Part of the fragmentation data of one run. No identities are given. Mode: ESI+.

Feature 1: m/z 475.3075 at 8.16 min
473.3443 7
472.3793 6
454.3481 7
419.2427 7
381.1931 3
365.1863 4
364.1843 22
363.1801 89
309.1267 4
308.1206 20
307.1161 100
252.0565 16
251.0528 90
147.1212 6

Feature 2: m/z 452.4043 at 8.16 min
450.3191 31
450.2658 23
449.3145 21
418.3499 59
417.3464 100
389.3412 35
221.1576 22
177.1182 20
133.0896 64
107.0883 26
95.0889 45
89.0626 48
85.1038 22
81.0739 24

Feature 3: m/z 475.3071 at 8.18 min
473.3314 6
472.3663 6
454.3651 2
443.3618 4
419.2443 8
364.1842 20
363.1799 93
308.1194 17
307.1162 100
252.0556 10
251.0518 89
149.1364 3
147.1180 5
135.1199 3

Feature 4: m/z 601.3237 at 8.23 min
601.3239 100
546.2645 4
545.2601 15
528.2540 4
527.2488 14
501.2696 4
500.2549 3
499.2525 9
471.1859 8
443.1886 3
316.1060 4
315.1036 36
259.0392 16
179.0721 13

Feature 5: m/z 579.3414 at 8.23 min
449.2046 7
393.1390 6
319.0642 14
264.0044 10
263.0007 100
244.9902 20
237.0576 11
235.0054 32
219.0097 9
216.9934 7
199.0044 10
180.9938 43
162.9827 8
152.9986 6

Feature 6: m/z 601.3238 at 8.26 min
601.3235 100
546.2634 4
545.2593 16
528.2520 4
527.2480 16
501.2693 5
499.2537 13
471.1848 10
443.1898 4
316.1071 6
315.1036 40
259.0398 17
179.0717 13
177.0323 3

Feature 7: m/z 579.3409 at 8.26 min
449.2029 7
393.1389 5
319.0647 16
264.0045 9
263.0009 100
244.9897 19
237.0565 8
235.0052 36
219.0106 9
216.9932 7
199.0038 10
180.9935 45
162.9825 8
152.9979 5

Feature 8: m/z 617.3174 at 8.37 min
617.3171 100
615.4432 11
561.2514 14
558.0284 18
540.0168 44
477.9970 24
476.0004 11
393.9792 9
389.1795 12
317.1802 9
315.1032 30
269.1412 20
259.0408 11
179.0718 12

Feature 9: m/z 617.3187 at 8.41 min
617.3172 100
615.4393 11
561.2539 11
558.0262 12
540.0159 41
477.9983 15
476.0011 10
389.1787 15
331.0987 9
317.1797 9
315.1035 33
275.0367 9
269.1417 24
259.0387 14

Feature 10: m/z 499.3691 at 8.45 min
499.3687 100
497.3888 10
497.3370 8
455.3532 3
143.0770 3
125.0630 2
97.0650 4

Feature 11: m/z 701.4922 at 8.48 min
701.4941 100
699.4684 2
699.4039 1
698.5260 1
698.4734 1
365.1411 2
339.2954 1
337.1100 1
311.2914 1
310.2878 2
309.2853 2
184.0770 2

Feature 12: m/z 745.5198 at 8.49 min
745.5217 100
743.4937 6
742.5453 3
742.4911 4
603.5497 5
431.3047 3
365.1444 6
337.1104 10
310.2943 4
184.0774 11

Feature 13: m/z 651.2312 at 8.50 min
339.1152 3
338.1151 20
337.1112 100
310.2891 4
309.2853 18

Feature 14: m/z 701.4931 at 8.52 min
701.4893 100
699.4894 11
699.4360 9
698.4400 5
625.3721 5
525.3695 4
407.0654 5
365.1385 21
339.2933 7
261.1052 4
184.0761 20
133.0880 4

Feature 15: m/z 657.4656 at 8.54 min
657.4665 100
655.4722 11
654.4500 7
653.9501 4
421.2941 4
339.1195 8
338.1158 5
337.1083 4
261.1168 11
227.1288 4

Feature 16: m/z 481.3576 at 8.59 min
481.3575 100
479.3908 3
478.3426 5

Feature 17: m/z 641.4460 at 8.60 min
641.4474 100
639.4362 3
639.3903 2
638.4358 3
505.3487 2
447.2986 2
415.2449 3
389.2595 2
338.1139 2
337.1084 3
325.2026 9
175.1387 2
133.0867 2
117.0937 5

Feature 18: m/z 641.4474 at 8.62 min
641.4468 100
639.4218 3
638.4499 2
563.3820 2
447.3010 2
389.2609 2
337.1115 6
326.2030 2
325.2032 6
305.1612 2
233.1759 2
175.1359 2
157.1087 2
117.0931 4

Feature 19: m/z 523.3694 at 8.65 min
523.3685 100
521.3522 32
227.1240 6

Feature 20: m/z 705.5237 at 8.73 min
705.5200 37
703.4753 7
702.4803 5
544.4584 3
543.4525 9
542.4501 16
524.4359 5
366.1446 23
365.1403 100
364.2710 3
339.2939 3
337.1096 4
184.0770 13
176.0946 3

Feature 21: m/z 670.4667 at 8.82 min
670.4678 100
668.5225 3
667.5241 4
563.3898 2
505.3401 2
447.2967 1
389.2600 2
365.1406 2
331.2148 1
313.2027 3
233.1829 1
175.1361 3
157.1066 2
117.0927 2

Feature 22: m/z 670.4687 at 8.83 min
670.4684 100
668.5269 2
667.5173 3
621.4292 2
563.3914 2
505.3417 2
447.3039 3
407.2148 2
389.2596 2
371.2440 2
331.2155 2
233.1795 2
149.0624 2
117.0935 3

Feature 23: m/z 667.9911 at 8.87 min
665.4998 100
664.4630 67
621.4319 79
563.3785 46
505.3512 52
447.3051 87
389.2555 95
365.1434 74
337.1129 48
233.1784 43
186.1306 53
175.1372 93
157.1258 45
117.0946 86

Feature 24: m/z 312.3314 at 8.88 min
312.3318 100
310.3195 2
150.0660 1
149.0628 49
105.0348 16
95.0512 1
89.0789 1
88.0781 14

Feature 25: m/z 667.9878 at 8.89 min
666.4718 73
665.5062 100
665.4359 45
459.3329 61
447.3061 48
389.2644 42
371.2518 33
365.1397 44
337.1105 60
331.2146 36
215.0211 37
175.1349 37
157.1234 37
117.0929 62

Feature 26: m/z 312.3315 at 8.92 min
312.3320 87
310.3145 5
150.0685 5
149.0624 100
135.0841 3
116.9740 4
105.0355 34
88.0776 13

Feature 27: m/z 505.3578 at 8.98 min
505.3570 100
503.3409 10
467.3696 1
365.1468 1
337.1081 1

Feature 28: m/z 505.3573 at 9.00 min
505.3565 100
503.3429 21
502.3516 5

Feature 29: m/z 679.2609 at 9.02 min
367.1482 3
366.1448 23
365.1411 100
338.1125 10
337.1099 48
175.1357 3
157.1253 3
117.0925 4
108.0873 3

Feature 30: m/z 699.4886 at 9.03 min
699.4871 100
621.4272 2
563.3842 2
505.3417 2
448.2988 2
447.2978 4
389.2557 3
371.2475 2
331.2155 2
186.1269 2
184.0752 5
175.1368 3
157.1054 2
117.0933 4

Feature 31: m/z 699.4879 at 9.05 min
699.4874 100
679.4713 2
563.3864 2
506.3455 1
505.3438 3
447.2982 3
389.2580 4
331.2135 2
233.1777 2
186.1263 1
184.0756 6
175.1360 3
157.1066 3
117.0927 3

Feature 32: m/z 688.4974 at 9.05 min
679.4720 30
621.4276 26
563.3844 49
505.3421 58
447.2974 56
389.2590 62
313.2037 20
233.1781 25
186.1259 21
175.1370 66
157.1087 20
117.0932 100
115.0773 21
99.0814 19

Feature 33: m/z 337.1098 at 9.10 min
337.1101 100
335.1818 4
298.3170 15

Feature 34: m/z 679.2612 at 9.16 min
367.1461 3
366.1452 21
365.1414 100
338.1122 9
337.1098 48

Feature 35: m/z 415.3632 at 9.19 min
415.3625 100
413.3345 6
397.3503 23
379.3385 10
253.1968 9
189.1294 6
177.1302 5
175.1152 18
159.1210 9
157.1019 10
135.1210 7
133.1043 9
109.1023 8
95.0868 11

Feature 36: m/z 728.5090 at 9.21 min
728.5093 100
726.8455 4
726.5091 10
726.1775 20
725.8471 23
725.5085 18
724.9803 5
563.3782 3
505.3380 4
447.2993 4
389.2549 3
184.0757 9
175.1370 3
117.0920 4

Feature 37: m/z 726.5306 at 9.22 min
724.9795 70
724.4792 81
724.4072 71
723.4057 89
679.4692 64
621.4235 58
563.3837 49
505.3410 83
447.3009 84
389.2571 69
331.2166 47
233.1779 66
175.1355 100
117.0928 87

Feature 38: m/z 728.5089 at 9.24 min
728.5089 100
726.8478 2
726.5120 6
726.1765 7
725.8448 15
725.5088 13
679.4700 3
563.3866 2
505.3406 4
447.2979 4
389.2566 4
184.0762 4
175.1351 2
117.0922 3

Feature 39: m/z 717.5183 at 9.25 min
679.4728 38
621.4280 54
563.3839 47
505.3405 60
447.2990 76
390.2589 23
389.2545 71
331.2155 30
233.1772 36
186.1263 23
175.1347 63
157.1241 33
117.0926 100
115.0769 23

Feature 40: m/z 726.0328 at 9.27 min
723.4044 46
679.4697 35
621.4296 53
563.3843 46
505.3436 59
447.3002 61
389.2574 79
337.1087 100
233.1796 43
186.1263 39
175.1364 40
157.1062 38
117.0927 92
99.0820 31

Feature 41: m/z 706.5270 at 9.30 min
366.1444 17
365.1408 100
340.2950 5
339.2927 8
233.1787 7
184.0763 39
175.1364 20
157.1261 11
137.1111 6
117.0923 24
115.0762 12
108.0882 16
99.0821 11
87.0469 11

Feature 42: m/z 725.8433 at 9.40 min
725.8428 100
723.4039 36
679.4656 5
525.3621 7
505.3423 8
496.3474 5
467.3132 8
447.2993 7
438.2951 9
409.2700 8
380.2570 5
351.2321 5
175.1365 5
117.0926 6

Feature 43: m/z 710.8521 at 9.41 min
707.5000 9
621.4268 8
505.3429 10
447.2992 12
366.1453 37
365.1400 100
337.1104 9
233.1770 14
175.1355 22
157.1236 13
117.0923 21
115.0773 11
108.0882 20
87.0449 11

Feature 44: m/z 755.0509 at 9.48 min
737.5061 25
679.4684 43
621.4227 35
563.3850 54
505.3408 59
447.2965 49
389.2562 55
233.1784 36
186.1261 30
184.0763 100
175.1357 40
157.1040 21
117.0929 61
99.0826 21

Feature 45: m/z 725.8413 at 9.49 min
725.8410 100
679.4659 6
621.4196 5
563.3857 5
554.8774 4
496.3360 5
467.3152 7
447.3003 8
438.2942 8
409.2722 5
389.2572 7
380.2479 4
186.1252 4
117.0923 4

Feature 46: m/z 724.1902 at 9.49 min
721.4904 85
679.4730 90
621.4228 99
563.3820 69
525.3629 65
505.3399 77
496.3376 69
467.8211 64
447.2975 82
438.2951 100
409.2725 74
380.2502 65
186.1276 67
117.0912 88

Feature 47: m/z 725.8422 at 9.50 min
725.8431 100
679.4612 6
621.4221 5
563.3804 6
525.3589 5
496.3355 6
467.3148 7
447.2977 7
438.2945 7
409.7741 5
409.2726 7
389.2558 6
380.2498 6
117.0926 7

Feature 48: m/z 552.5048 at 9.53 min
550.6370 99
534.4927 11
510.3297 6
509.3202 22
337.1068 8
298.3556 7
298.2782 20
281.2703 20
280.2659 100
268.2663 7
263.2399 26
262.2572 19
238.2536 9
107.0865 7

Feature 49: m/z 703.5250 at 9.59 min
366.1448 15
365.1403 100
359.0329 14
355.0749 24
340.2958 13
339.2936 44
299.0678 15
223.0661 13
184.0751 30
175.1364 18
117.0925 27
115.0761 13
99.0820 11
87.0449 9

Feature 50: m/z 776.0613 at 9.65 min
737.5146 30
679.4649 42
621.4247 43
563.3817 55
505.3399 68
447.2973 75
389.2556 56
331.2142 28
313.2023 26
233.1779 50
186.1263 28
175.1360 58
157.1243 39
117.0926 100

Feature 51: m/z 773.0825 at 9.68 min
737.5072 52
679.4696 47
621.4238 59
563.3822 63
505.3391 77
447.2990 93
389.2557 75
331.2133 34
233.1779 46
186.1261 49
175.1350 80
157.1241 42
117.0926 100
115.0760 34

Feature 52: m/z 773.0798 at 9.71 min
771.5270 100
737.5126 41
679.4643 41
621.4232 65
563.3789 58
505.3411 63
447.2975 89
389.2562 69
331.2132 36
233.1766 57
175.1345 69
157.1244 34
117.0921 97
115.0765 53

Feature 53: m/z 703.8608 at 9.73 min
701.4963 3
366.1435 22
365.1414 100
340.2949 9
339.2942 37
233.1762 6
184.0753 27
175.1352 9
157.1227 6
117.0920 21
115.0757 7
108.0865 7
99.0796 6
87.0436 4

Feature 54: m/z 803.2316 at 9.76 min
803.2314 100
737.5057 11
679.4645 11
621.4225 10
554.3824 10
496.8368 8
496.3365 10
467.3120 14
447.3003 10
438.2902 11
409.2736 9
389.2559 11
175.1355 10
117.0924 11

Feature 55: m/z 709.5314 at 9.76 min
707.4978 6
366.1435 23
365.1400 100
233.1785 6
195.1521 5
175.1365 10
166.1310 4
157.1245 5
137.1096 6
117.0920 14
115.0774 5
108.0876 11
99.0825 6
87.0445 4

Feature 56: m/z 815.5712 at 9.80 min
815.5712 100
737.5082 3
679.4693 4
634.5807 4
622.4263 3
621.4227 4
563.3820 6
505.3378 5
447.2986 4
389.2573 6
186.1266 5
175.1343 4
157.1053 3
117.0921 5

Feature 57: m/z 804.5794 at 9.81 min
802.8974 100
737.5085 13
679.4666 13
621.4252 14
563.3850 16
505.3419 15
447.2999 23
438.2918 15
389.2536 19
233.1765 13
186.1266 12
175.1342 25
157.1241 11
117.0918 22

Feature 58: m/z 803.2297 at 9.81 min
803.2314 100
795.5521 19
737.5099 21
679.4662 21
621.4274 19
563.3830 18
505.3402 24
447.2970 25
389.2540 21
233.1780 18
175.1362 27
157.1241 20
157.1059 15
117.0923 40

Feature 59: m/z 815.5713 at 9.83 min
815.5701 100
795.5543 3
738.5100 2
737.5131 3
679.4664 4
621.4224 4
563.3840 4
505.3412 5
447.2955 5
389.2568 4
186.1255 3
175.1349 4
157.1060 2
117.0921 5

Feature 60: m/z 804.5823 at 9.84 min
802.8964 100
795.5506 22
737.5060 21
679.4661 24
621.4273 29
563.3837 32
505.3398 34
447.2971 42
389.2554 34
233.1780 24
186.1259 21
175.1340 40
157.1227 19
117.0929 41

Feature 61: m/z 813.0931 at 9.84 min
795.5524 45
737.5078 57
679.4697 64
621.4261 75
563.3833 96
505.3388 80
447.2989 100
389.2554 53
233.1772 59
186.1255 66
175.1351 75
157.1246 52
157.1056 41
117.0923 84

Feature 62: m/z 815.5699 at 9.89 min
815.5704 100
795.5524 2
737.5084 4
679.4663 3
621.4255 5
563.3820 4
505.3396 4
447.2977 6
389.2553 3
233.1781 3
186.1271 3
175.1344 3
157.1221 2
117.0925 4

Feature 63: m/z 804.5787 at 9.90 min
802.8970 100
795.5542 26
737.5119 30
679.4684 36
621.4249 40
563.3824 48
505.3400 45
447.2962 57
389.2546 46
233.1775 37
175.1347 48
157.1241 27
157.1069 24
117.0927 54

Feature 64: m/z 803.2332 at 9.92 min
803.2305 100
801.5485 27
801.0502 47
800.5460 52
737.5061 21
679.4678 28
621.4250 30
563.3828 27
505.3392 35
447.2983 31
389.2546 33
175.1354 33
117.0920 44
99.0818 22

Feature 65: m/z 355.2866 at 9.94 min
355.2863 100
353.2743 5
115.9650 5

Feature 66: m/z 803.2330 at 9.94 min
803.2316 100
801.5540 35
801.0474 65
800.5451 71
795.5496 16
737.5073 17
679.4664 15
621.4260 17
563.3798 21
505.3400 26
447.2971 39
389.2563 29
175.1346 30
117.0927 37

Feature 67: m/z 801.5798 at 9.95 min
795.5446 59
737.5078 85
679.4664 68
621.4221 71
563.3848 72
505.3409 85
496.3355 63
447.2949 90
438.2940 65
409.2687 63
175.1360 100
157.1249 59
117.0919 93
99.0820 60

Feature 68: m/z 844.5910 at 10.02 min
844.5920 100
842.2494 3
841.9272 6
841.5895 4
737.5087 5
679.4645 5
621.4221 7
563.3836 5
505.3379 7
447.2972 7
389.2556 5
186.1273 4
175.1344 4
117.0933 7

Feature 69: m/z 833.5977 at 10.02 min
795.5518 40
737.5074 44
679.4658 59
621.4207 49
563.3803 67
505.3398 64
447.2972 62
389.2523 56
233.1767 60
186.1247 43
175.1355 73
157.1228 42
117.0926 100
115.0761 43

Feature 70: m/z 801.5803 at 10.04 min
795.5555 85
737.5071 90
679.4627 66
583.9082 68
563.3779 70
554.3818 81
525.3579 100
505.3391 62
496.3358 71
467.3121 88
447.3008 71
438.2926 77
409.2707 82
175.1345 82

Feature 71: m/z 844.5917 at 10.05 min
844.5905 100
841.9282 3
795.5526 3
737.5066 4
679.4679 5
621.4260 6
563.3824 5
505.3406 6
447.2980 6
389.2555 4
186.1271 3
175.1349 4
117.0928 6
99.0818 3

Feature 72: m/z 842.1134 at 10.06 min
795.5568 49
737.5106 75
679.4650 69
621.4221 89
563.3837 100
505.3393 74
447.2974 91
389.2567 72
233.1780 59
186.1264 69
175.1351 89
157.1215 40
157.1069 44
117.0923 90

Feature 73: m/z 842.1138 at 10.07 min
795.5537 39
737.5058 58
679.4675 74
621.4250 67
563.3807 84
505.3386 74
447.2971 97
389.2548 81
244.1695 33
233.1770 40
186.1256 46
175.1355 69
157.1045 33
117.0923 100

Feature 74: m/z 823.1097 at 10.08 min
425.3164 10
309.2288 16
291.2182 15
233.1778 42
175.1348 100
166.1300 18
159.1390 13
157.1243 49
137.1087 34
117.0917 97
115.0770 56
108.0861 70
99.0813 33
87.0457 43

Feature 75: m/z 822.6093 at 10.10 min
291.2194 12
233.1763 48
176.1390 11
175.1346 97
166.1303 19
159.1383 13
157.1239 45
137.1075 30
118.0952 11
117.0919 100
115.0766 64
108.0867 75
99.0818 38
87.0456 35

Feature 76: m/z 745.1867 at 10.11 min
745.1873 100
737.5035 8
679.4622 6
621.4237 7
525.8525 6
525.3602 6
505.3378 8
496.3340 11
467.3159 11
447.2972 10
438.2917 10
409.2711 7
380.2485 8
117.0928 7

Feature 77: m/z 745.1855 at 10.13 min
745.1880 100
737.5084 6
679.4712 8
621.4242 9
525.3574 9
505.3398 7
496.3372 9
467.3141 8
447.2981 7
438.2886 12
409.2702 10
380.2500 9
186.1265 7
175.1356 6

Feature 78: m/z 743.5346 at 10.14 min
737.5112 75
679.4705 79
563.3834 53
525.8593 55
525.3555 52
505.3438 80
496.3358 65
467.3135 89
447.2980 78
438.2929 100
409.2728 75
389.2575 72
175.1346 70
117.0931 86

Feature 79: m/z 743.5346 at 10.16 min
737.5121 62
679.4656 58
525.8589 43
525.3544 60
505.3385 53
496.8361 56
496.3369 92
467.3173 100
447.2961 53
438.2927 88
409.2693 87
389.2572 48
175.1348 64
117.0914 53

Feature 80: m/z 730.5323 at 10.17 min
679.4724 23
505.3394 25
447.3026 26
389.2540 28
233.1769 46
175.1340 56
166.1286 31
157.1237 45
137.1083 37
117.0928 88
115.0774 33
108.0867 100
99.0822 28
87.0456 27

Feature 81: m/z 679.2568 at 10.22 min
367.1458 3
366.1436 21
365.1396 100
338.1104 9
337.1074 44

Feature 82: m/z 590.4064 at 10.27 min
590.4050 100
563.3755 6
505.3360 5
447.2951 7
438.2927 3
389.2560 6
365.1465 4
261.1383 4
249.0645 6
247.0561 4
232.1163 5
203.0917 5
174.0738 12
155.0803 3

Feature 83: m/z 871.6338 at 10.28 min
795.5500 48
737.5078 78
679.4667 73
621.4231 97
563.3793 86
505.3364 83
447.2966 89
389.2561 58
233.1769 56
186.1252 66
175.1351 79
157.1245 57
157.1061 48
117.0925 100

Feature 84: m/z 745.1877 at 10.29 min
745.1864 100
679.4683 6
525.3539 6
505.3383 6
496.3345 8
467.8152 6
467.3142 10
447.2979 10
438.2927 11
409.2718 7
389.2562 7
380.2510 7
175.1347 6
117.0922 7

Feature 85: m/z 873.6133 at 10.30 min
873.6113 100
795.5499 6
737.5105 6
679.4660 6
621.4238 5
563.3807 6
505.3382 7
447.2958 5
389.2555 6
186.1255 5
175.1351 5
157.1214 4
157.1069 5
117.0919 5

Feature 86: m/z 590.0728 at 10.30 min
590.0703 100
563.3801 7
505.3426 5
447.2961 7
438.7955 3
389.2583 5
380.2503 3
365.1481 3
249.0643 5
247.0505 3
232.1168 6
203.0965 4
174.0732 10
117.0906 3

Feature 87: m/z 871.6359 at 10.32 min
795.5538 45
737.5093 57
679.4631 68
621.4262 71
563.3807 70
505.3380 74
447.2980 97
389.2536 59
233.1763 47
186.1254 50
175.1351 78
157.1227 42
157.1062 50
117.0926 100

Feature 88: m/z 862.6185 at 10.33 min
859.0971 54
858.5887 40
795.5501 41
737.5057 42
679.4655 48
621.4248 65
563.3835 59
505.3381 58
447.2967 76
389.2557 59
233.1777 51
175.1345 92
157.1240 52
117.0930 100

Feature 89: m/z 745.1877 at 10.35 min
745.1862 100
737.5079 8
679.4631 8
621.4254 6
525.3583 6
505.3409 7
496.3348 8
467.3127 8
447.2985 9
438.2938 11
409.2714 10
389.2525 7
380.2499 7
117.0923 9

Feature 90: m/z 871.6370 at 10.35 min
853.5905 44
795.5489 38
737.5095 49
679.4666 90
621.4241 63
563.3796 68
505.3365 78
447.2986 100
389.2549 66
233.1751 44
175.1344 66
157.1236 45
117.0913 69
99.0812 39

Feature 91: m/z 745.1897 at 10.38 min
745.1880 100
737.5069 8
679.4637 8
563.3809 5
525.3571 7
505.3394 6
496.3327 8
467.8183 5
467.3140 8
447.2999 8
438.2934 8
409.2713 7
389.2538 7
117.0924 8

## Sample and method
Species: Homo sapiens
MS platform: maXis
Preparation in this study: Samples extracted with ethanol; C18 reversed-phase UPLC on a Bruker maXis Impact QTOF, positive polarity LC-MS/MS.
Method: C18 RP-UPLC maXis Impact positive mode
Material: oral cavity swab
Clinical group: healthy late preterm infant
Tags: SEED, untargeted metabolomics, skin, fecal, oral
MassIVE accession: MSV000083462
